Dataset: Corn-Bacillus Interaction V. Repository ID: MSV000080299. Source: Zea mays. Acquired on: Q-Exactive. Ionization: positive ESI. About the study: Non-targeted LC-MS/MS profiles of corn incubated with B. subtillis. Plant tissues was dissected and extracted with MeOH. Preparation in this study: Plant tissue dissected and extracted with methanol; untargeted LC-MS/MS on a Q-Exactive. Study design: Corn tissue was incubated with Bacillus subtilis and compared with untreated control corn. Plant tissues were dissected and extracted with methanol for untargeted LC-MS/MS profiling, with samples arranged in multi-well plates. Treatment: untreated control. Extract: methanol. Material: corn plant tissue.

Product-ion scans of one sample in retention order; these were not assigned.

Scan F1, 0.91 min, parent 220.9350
• 199.999 | 3.7
• 196.943 | 5.1
• 178.123 | 100.0
• 176.983 | 5.7
• 174.987 | 5.6
• 163.077 | 9.5
• 163.041 | 53.0
• 135.044 | 27.1
• 119.049 | 95.8
• 118.042 | 8.8
• 91.054 | 32.9
• 90.977 | 61.6
• 84.960 | 3.4

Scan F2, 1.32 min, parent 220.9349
• 199.998 | 4.0
• 196.942 | 3.1
• 178.123 | 100.0
• 174.987 | 4.8
• 163.078 | 14.1
• 163.039 | 60.6
• 161.098 | 3.3
• 135.044 | 20.5
• 121.065 | 3.1
• 119.049 | 88.5
• 91.054 | 25.9
• 90.977 | 56.2

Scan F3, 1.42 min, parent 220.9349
• 199.999 | 6.2
• 198.005 | 3.2
• 196.942 | 3.5
• 178.123 | 90.3
• 176.982 | 4.4
• 174.988 | 9.9
• 171.128 | 10.1
• 163.075 | 15.4
• 163.041 | 66.7
• 161.062 | 3.9
• 145.066 | 3.4
• 135.044 | 29.2
• 119.049 | 100.0
• 111.081 | 3.1
• 91.054 | 35.9
• 90.977 | 65.0
• 84.961 | 3.1

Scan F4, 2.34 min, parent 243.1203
• 243.120 | 100.0
• 226.226 | 2.0
• 220.995 | 4.5
• 220.908 | 4.5
• 215.026 | 14.2
• 198.018 | 2.9
• 197.117 | 3.8
• 197.012 | 40.5
• 172.134 | 2.4
• 162.008 | 3.9
• 155.127 | 5.1
• 154.123 | 2.4
• 143.999 | 1.9
• 138.100 | 1.7
• 105.034 | 2.6
• 95.086 | 2.0
• 93.071 | 1.9

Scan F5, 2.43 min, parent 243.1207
• 243.120 | 100.0
• 220.996 | 3.5
• 220.908 | 3.8
• 215.022 | 22.8
• 198.017 | 2.3
• 197.116 | 2.6
• 197.012 | 49.0
• 189.182 | 2.3
• 179.003 | 3.9
• 105.034 | 7.4
• 105.028 | 1.9
• 84.961 | 2.6

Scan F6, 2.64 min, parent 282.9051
• 220.031 | 14.9
• 216.104 | 5.9
• 215.023 | 42.0
• 197.012 | 100.0
• 181.863 | 3.4
• 179.004 | 7.3
• 170.039 | 3.9
• 170.025 | 4.1
• 143.096 | 4.8
• 89.060 | 3.8
• 84.961 | 4.5
• 82.946 | 3.4
• 80.949 | 4.7

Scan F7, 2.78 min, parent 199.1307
• 199.130 | 58.1
• 177.981 | 3.1
• 177.959 | 6.6
• 176.985 | 7.1
• 176.973 | 9.7
• 176.013 | 10.2
• 159.971 | 5.8
• 158.961 | 37.4
• 158.005 | 13.8
• 155.977 | 6.0
• 153.956 | 25.7
• 149.987 | 7.5
• 146.961 | 82.2
• 140.072 | 10.2
• 135.945 | 37.8
• 131.974 | 14.3
• 128.951 | 100.0
• 125.961 | 12.3
• 125.003 | 32.2
• 115.980 | 4.3
• 114.973 | 6.8
• 107.950 | 12.9
• 106.992 | 16.5
• 100.076 | 24.4
• 97.008 | 4.5
• 90.949 | 7.8
• 88.969 | 19.4

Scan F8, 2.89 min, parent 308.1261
• 286.119 | 6.1
• 285.112 | 63.1
• 276.114 | 20.6
• 268.109 | 4.9
• 267.101 | 53.0
• 259.109 | 14.5
• 258.101 | 100.0
• 256.909 | 3.7
• 240.093 | 6.9
• 138.128 | 34.4
• 84.961 | 16.9
• 84.082 | 5.9

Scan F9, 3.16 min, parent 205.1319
• 205.134 | 7.9
• 166.050 | 100.0
• 147.080 | 11.5
• 141.978 | 14.2
• 116.054 | 8.5
• 113.965 | 5.7

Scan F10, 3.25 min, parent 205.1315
• 205.135 | 5.0
• 166.050 | 100.0
• 147.080 | 10.8
• 141.978 | 10.6
• 116.054 | 7.6

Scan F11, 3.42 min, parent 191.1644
• 169.975 | 5.7
• 169.962 | 7.2
• 168.979 | 13.5
• 168.026 | 7.4
• 167.977 | 100.0
• 165.064 | 77.0
• 164.072 | 5.8
• 161.061 | 5.3
• 154.970 | 3.5
• 151.951 | 9.5
• 150.016 | 4.0
• 149.954 | 6.6
• 146.031 | 4.0
• 141.981 | 6.2
• 140.031 | 7.1
• 139.982 | 70.8
• 133.065 | 81.9
• 129.022 | 4.6
• 128.019 | 87.5
• 117.967 | 4.7
• 116.966 | 42.6
• 110.009 | 3.9
• 107.960 | 43.7
• 105.963 | 57.4
• 105.070 | 27.2
• 100.025 | 6.8
• 98.956 | 3.2

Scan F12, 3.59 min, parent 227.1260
• 227.129 | 100.0
• 187.005 | 5.6
• 186.958 | 7.5
• 181.953 | 24.5
• 177.020 | 6.0
• 170.083 | 28.8
• 163.966 | 6.5
• 163.940 | 43.8
• 163.005 | 26.2
• 162.968 | 5.1
• 162.007 | 31.2
• 159.010 | 5.9
• 155.131 | 4.6
• 146.963 | 15.2
• 143.998 | 10.5
• 134.831 | 5.1
• 128.952 | 9.4
• 121.102 | 4.7
• 116.108 | 6.1
• 108.010 | 4.2
• 102.971 | 6.9
• 90.977 | 92.4
• 84.960 | 47.0

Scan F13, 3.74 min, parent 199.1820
• 199.181 | 35.1
• 181.161 | 3.7
• 177.982 | 8.0
• 177.958 | 3.7
• 176.974 | 12.2
• 176.014 | 4.0
• 159.971 | 9.2
• 158.962 | 28.0
• 158.005 | 8.8
• 155.977 | 6.8
• 153.956 | 20.1
• 149.987 | 11.0
• 146.961 | 67.9
• 141.075 | 3.1
• 140.072 | 3.8
• 135.945 | 43.2
• 131.974 | 20.3
• 128.951 | 100.0
• 125.961 | 13.7
• 125.003 | 22.5
• 115.980 | 5.7
• 114.973 | 7.1
• 107.951 | 8.4
• 106.993 | 8.2
• 106.980 | 4.1
• 105.034 | 6.8
• 100.076 | 29.3
• 95.086 | 3.3
• 90.948 | 6.2
• 88.969 | 19.0
• 83.086 | 9.1

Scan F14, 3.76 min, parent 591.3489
• 279.193 | 21.5
• 278.190 | 100.0
• 278.161 | 4.7
• 233.133 | 13.1
• 117.071 | 5.8
• 105.071 | 4.6
• 91.055 | 6.4

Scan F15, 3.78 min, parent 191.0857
• 191.086 | 100.0
• 169.961 | 6.5
• 168.980 | 8.3
• 168.026 | 7.7
• 167.979 | 81.2
• 167.965 | 16.5
• 167.953 | 5.8
• 166.983 | 5.7
• 165.063 | 83.1
• 164.072 | 4.8
• 151.951 | 4.2
• 149.954 | 15.7
• 146.062 | 4.3
• 146.032 | 17.3
• 140.986 | 6.5
• 140.031 | 7.8
• 139.982 | 61.5
• 135.118 | 3.7
• 133.065 | 76.2
• 131.087 | 3.6
• 128.019 | 87.5
• 123.054 | 3.5
• 116.966 | 46.6
• 110.010 | 4.5
• 107.961 | 33.5
• 105.963 | 62.7
• 105.071 | 13.0
• 100.025 | 4.5
• 97.881 | 3.5

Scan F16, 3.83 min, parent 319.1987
• 319.199 | 100.0
• 275.117 | 4.4
• 257.109 | 6.6
• 190.041 | 3.6
• 144.856 | 4.4
• 80.948 | 6.1
• 76.056 | 3.3

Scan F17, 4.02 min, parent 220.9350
• 180.067 | 3.0
• 178.123 | 33.1
• 163.078 | 9.0
• 163.039 | 25.5
• 135.046 | 8.8
• 119.049 | 39.2
• 91.055 | 13.3
• 90.977 | 100.0

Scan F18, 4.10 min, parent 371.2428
• 371.240 | 100.0
• 354.658 | 2.1
• 353.344 | 2.3
• 329.199 | 10.7
• 327.078 | 4.4
• 323.163 | 2.0
• 309.069 | 3.1
• 254.178 | 3.2
• 190.161 | 2.2
• 124.087 | 16.3
• 90.977 | 4.5
• 85.966 | 1.7

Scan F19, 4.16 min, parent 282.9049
• 281.073 | 5.8
• 267.056 | 4.4
• 243.058 | 5.0
• 225.046 | 7.8
• 221.035 | 5.8
• 197.014 | 6.8
• 134.069 | 4.1
• 133.065 | 100.0
• 121.102 | 4.1
• 111.045 | 4.2
• 105.071 | 8.3
• 98.976 | 6.4
• 91.997 | 4.1
• 89.060 | 4.7
• 84.961 | 4.3

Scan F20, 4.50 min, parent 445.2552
• 368.206 | 8.8
• 189.147 | 18.7
• 188.143 | 100.0
• 171.119 | 3.9
• 161.134 | 4.7
• 143.087 | 4.5
• 133.065 | 28.8
• 119.087 | 3.1
• 105.070 | 37.7

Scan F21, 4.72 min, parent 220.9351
• 180.067 | 3.2
• 178.125 | 32.6
• 163.078 | 13.7
• 163.039 | 24.6
• 139.965 | 4.3
• 135.046 | 11.1
• 119.049 | 33.2
• 111.969 | 4.5
• 91.055 | 11.6
• 90.977 | 100.0

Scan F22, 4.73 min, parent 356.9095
• 346.889 | 3.3
• 288.927 | 22.0
• 220.935 | 70.1
• 202.110 | 4.2
• 124.087 | 3.6
• 123.118 | 4.8
• 90.977 | 100.0
• 82.946 | 3.7
• 80.948 | 5.0

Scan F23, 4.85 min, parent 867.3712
• 455.167 | 10.2
• 454.171 | 34.9
• 453.167 | 100.0
• 208.001 | 5.4

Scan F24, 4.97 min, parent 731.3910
• 603.546 | 31.3
• 602.531 | 14.5
• 601.529 | 12.2
• 475.228 | 7.7
• 346.870 | 6.2
• 295.273 | 6.9
• 266.192 | 9.4
• 230.274 | 6.8
• 188.875 | 7.1
• 184.073 | 100.0
• 175.133 | 7.9
• 169.027 | 9.7
• 156.965 | 13.1
• 117.092 | 21.7
• 109.102 | 7.4
• 95.086 | 26.9
• 94.085 | 5.2
• 81.071 | 6.8

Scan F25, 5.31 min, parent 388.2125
• 300.065 | 9.0
• 299.061 | 57.8
• 266.215 | 5.8
• 256.263 | 46.6
• 252.876 | 49.8
• 236.221 | 5.3
• 227.025 | 9.6
• 226.047 | 21.2
• 225.043 | 74.9
• 224.067 | 7.5
• 223.067 | 53.5
• 199.099 | 9.9
• 185.891 | 4.9
• 184.889 | 100.0
• 181.088 | 7.2
• 167.058 | 24.6
• 163.076 | 9.3
• 155.108 | 5.6
• 153.092 | 6.5
• 133.087 | 4.9
• 95.087 | 7.2
• 89.060 | 5.1

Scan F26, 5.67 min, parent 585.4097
• 526.373 | 3.8
• 447.347 | 3.2
• 421.256 | 8.6
• 396.238 | 3.4
• 355.231 | 5.4
• 354.228 | 23.9
• 336.217 | 11.6
• 322.165 | 6.4
• 298.164 | 9.6
• 281.162 | 16.8
• 281.140 | 8.2
• 280.154 | 100.0
• 263.148 | 4.4
• 262.143 | 21.6
• 245.138 | 3.1
• 244.133 | 14.3
• 242.102 | 9.5
• 235.155 | 5.5
• 235.136 | 11.3
• 234.149 | 30.1
• 218.154 | 3.5
• 217.144 | 3.9
• 217.125 | 7.9
• 216.138 | 25.3
• 207.138 | 7.4
• 190.159 | 5.1
• 189.128 | 9.9
• 188.143 | 5.7
• 174.130 | 5.0

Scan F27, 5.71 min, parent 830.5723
• 830.570 | 73.3
• 554.281 | 4.7
• 553.276 | 43.3
• 552.273 | 100.0
• 551.265 | 7.7
• 538.255 | 3.7
• 537.248 | 6.5
• 524.236 | 15.1
• 523.233 | 43.0
• 495.239 | 7.4
• 481.221 | 7.0
• 480.248 | 25.7
• 479.244 | 72.7
• 451.251 | 5.7
• 438.238 | 4.5
• 437.233 | 14.8
• 168.106 | 3.3
• 146.093 | 3.4
• 133.086 | 3.5
• 124.081 | 6.1
• 117.091 | 7.3
• 115.075 | 3.2
• 102.067 | 8.0
• 89.060 | 4.8
• 87.044 | 4.8
• 80.055 | 3.8

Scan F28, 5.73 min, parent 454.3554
• 331.270 | 5.9
• 260.250 | 27.6
• 259.247 | 100.0
• 203.183 | 3.7
• 189.167 | 15.1
• 178.170 | 6.5
• 177.167 | 40.1
• 163.151 | 4.7
• 149.135 | 3.7
• 135.119 | 27.0
• 133.088 | 8.5
• 125.134 | 7.7
• 109.103 | 3.4
• 89.061 | 4.8

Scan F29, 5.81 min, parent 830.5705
• 830.570 | 75.8
• 554.280 | 5.3
• 553.276 | 42.5
• 552.273 | 100.0
• 551.265 | 7.4
• 537.250 | 6.9
• 524.237 | 14.5
• 523.233 | 40.5
• 496.244 | 3.0
• 495.239 | 6.9
• 481.220 | 6.8
• 480.248 | 24.4
• 479.244 | 71.6
• 451.250 | 5.2
• 438.238 | 4.0
• 437.233 | 14.0
• 117.091 | 4.5
• 102.068 | 4.3

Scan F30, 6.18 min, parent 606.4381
• 606.437 | 9.0
• 547.416 | 3.8
• 546.416 | 8.2
• 495.265 | 5.5
• 435.293 | 8.8
• 434.290 | 25.7
• 388.285 | 3.9
• 323.168 | 22.1
• 322.165 | 100.0
• 305.157 | 5.3
• 304.154 | 25.3
• 277.162 | 6.2
• 276.159 | 28.2
• 262.144 | 4.4
• 258.149 | 6.5
• 235.133 | 3.7
• 217.123 | 5.0
• 216.138 | 4.5
• 192.066 | 8.4
• 175.114 | 3.3
• 148.076 | 3.1

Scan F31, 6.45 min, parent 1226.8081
• 260.172 | 16.0
• 259.169 | 100.0
• 259.143 | 4.7
• 219.175 | 8.6
• 203.107 | 16.0

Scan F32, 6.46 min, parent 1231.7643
• 1231.778 | 20.6
• 1200.782 | 5.9
• 1199.766 | 35.0
• 1198.765 | 49.0
• 1158.711 | 18.5
• 1157.711 | 15.3
• 995.633 | 5.1
• 994.625 | 7.5
• 954.561 | 7.4
• 938.573 | 5.7
• 937.580 | 8.1
• 853.519 | 4.5
• 789.755 | 3.9
• 733.441 | 4.3
• 719.420 | 4.9
• 703.421 | 13.1
• 631.411 | 7.0
• 515.272 | 4.6
• 427.251 | 11.5
• 413.233 | 6.6
• 369.204 | 36.8
• 355.230 | 4.0
• 301.182 | 20.0
• 261.178 | 12.4
• 260.177 | 16.6
• 259.174 | 14.2
• 220.180 | 7.9
• 219.174 | 100.0
• 203.146 | 7.3
• 190.781 | 3.6
• 117.091 | 4.4
• 89.060 | 5.4

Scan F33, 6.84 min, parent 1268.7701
• 1202.781 | 5.2
• 1201.777 | 29.4
• 1200.776 | 49.8
• 1199.759 | 31.1
• 1084.924 | 4.5
• 922.580 | 3.7
• 220.182 | 17.5
• 219.174 | 100.0
• 158.136 | 3.8
• 133.087 | 5.3
• 89.061 | 4.9
• 87.045 | 7.6
